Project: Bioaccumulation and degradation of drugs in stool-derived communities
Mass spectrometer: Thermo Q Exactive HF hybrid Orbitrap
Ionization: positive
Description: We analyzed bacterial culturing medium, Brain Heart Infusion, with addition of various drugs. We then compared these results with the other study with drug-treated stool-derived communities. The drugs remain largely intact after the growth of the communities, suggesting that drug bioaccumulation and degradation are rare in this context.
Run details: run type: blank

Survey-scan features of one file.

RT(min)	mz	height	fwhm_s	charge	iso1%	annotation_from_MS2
0.36	585.4006	7.9e5	2	-	-
0.36	426.3941	7.1e5	2	-	-
0.37	385.2456	6.6e7	2	1	20	C19H37N4S2+
0.37	227.2006	1.2e7	2	1	14	C14H27O2+
0.37	269.2476	8.2e6	2	1	19	C17H33O2+
0.37	244.2272	3.2e6	2	-	-
0.37	286.2742	2.4e6	2	-	-
0.37	339.2896	1.9e6	2	-	-
0.37	309.2789	1.7e6	2	-	-
0.37	358.2019	1.4e6	2	-	-
0.37	356.3160	1.4e6	2	-	-
0.37	444.4051	6.6e5	1	-	-
0.37	400.3420	6.4e5	2	-	-
0.38	362.2175	1.8e7	2	1	18	C17H32NO7+
0.38	569.4062	1.8e7	2	1	37
0.38	351.2354	1.4e7	2	1	24
0.38	378.2125	1.4e7	2	1	19	C17H32NO8+
0.38	302.1963	1.3e7	2	1	16	C15H28NO5+
0.38	255.1956	8.1e6	2	-	-
0.38	274.2014	8.1e6	2	-	-
0.38	605.3922	7.9e6	2	1	36
0.38	346.2226	7.5e6	2	1	20
0.38	297.2426	4.8e6	2	1	19
0.38	248.1494	4.0e6	2	-	-
0.38	330.2276	3.2e6	2	-	-
0.38	272.2221	3.1e6	2	-	-
0.38	207.1381	2.6e6	2	-	-
0.38	267.2320	2.5e6	2	-	-
0.38	477.3652	2.5e6	2	-	-
0.38	295.2269	2.4e6	2	-	-
0.38	237.1849	2.1e6	2	-	-
0.38	300.2534	2.1e6	2	-	-
0.38	241.1798	2.1e6	2	-	-
0.38	185.1537	2.0e6	2	-	-
0.38	283.1904	1.9e6	4	-	-
0.38	283.2269	1.9e6	2	-	-
0.38	167.1431	1.9e6	2	-	-
0.38	316.2484	1.9e6	2	-	-
0.38	258.2065	1.9e6	2	-	-
0.38	257.1748	1.9e6	2	-	-
0.38	314.2690	1.9e6	2	-	-
0.38	416.3373	1.8e6	2	-	-
0.38	369.2273	1.8e6	4	-	-
0.38	337.2738	1.6e6	2	-	-
0.38	360.3107	1.6e6	2	-	-
0.38	314.2321	1.5e6	2	-	-
0.38	372.2745	1.5e6	2	-	-
0.38	414.3578	1.4e6	2	-	-
0.38	151.1482	1.4e6	4	-	-
0.38	342.2271	1.3e6	2	-	-
0.38	356.2790	1.3e6	2	-	-
0.38	325.2740	1.2e6	2	-	-
0.38	339.2533	1.2e6	2	-	-
0.38	265.2162	1.2e6	2	-	-
0.38	293.1747	1.2e6	3	-	-
0.38	402.3583	1.2e6	2	-	-
0.38	372.2377	1.2e6	3	-	-
0.38	191.1794	1.1e6	2	-	-
0.38	358.2951	1.1e6	2	-	-
0.38	323.2583	1.1e6	2	-	-
0.38	205.1435	1.0e6	1	-	-
0.38	325.2374	1.0e6	4	-	-
0.38	138.9954	9.0e5	20	-	-
0.38	379.3209	8.9e5	2	-	-
0.38	279.2319	8.7e5	3	-	-
0.38	279.1956	8.6e5	2	-	-
0.38	241.2164	7.3e5	2	-	-
0.38	602.4277	7.2e5	2	-	-
0.38	458.3848	7.1e5	2	-	-
0.38	311.2582	6.9e5	2	-	-
0.38	307.2632	5.9e5	2	-	-
0.38	288.1807	1.8e7	2	1	14	C14H26NO5+
0.38	244.1545	1.4e7	2	1	13	C12H22NO4+
0.38	304.1756	1.1e7	5	1	14
0.38	111.0807	1.1e7	4	-	-
0.38	230.1752	8.8e6	2	-	-
0.38	255.1592	8.7e6	2	1	16
0.38	195.1381	8.0e6	2	-	-
0.38	137.0962	7.4e6	4	-	-
0.38	246.1337	7.2e6	2	-	-
0.38	121.1014	6.8e6	4	-	-
0.38	213.1486	6.7e6	2	-	-
0.38	167.1067	6.4e6	4	-	-
0.38	109.1014	5.9e6	4	-	-
0.38	123.1170	5.6e6	4	-	-
0.38	316.1755	5.5e6	4	1	17
0.38	258.1702	5.5e6	2	-	-
0.38	179.1067	5.3e6	4	-	-
0.38	418.2437	5.3e6	3	1	19
0.38	271.1541	5.2e6	4	-	-
0.38	300.1807	4.9e6	2	-	-
0.38	360.2017	4.6e6	4	1	20
0.38	436.2544	4.6e6	4	1	25
0.38	420.2594	4.5e6	3	1	23
0.38	153.0911	4.5e6	4	-	-
0.38	360.2381	4.4e6	3	1	23
0.38	302.1599	4.2e6	3	-	-
0.38	376.1968	4.0e6	4	1	18
0.38	272.1858	3.8e6	2	-	-
0.38	253.1799	3.7e6	4	-	-
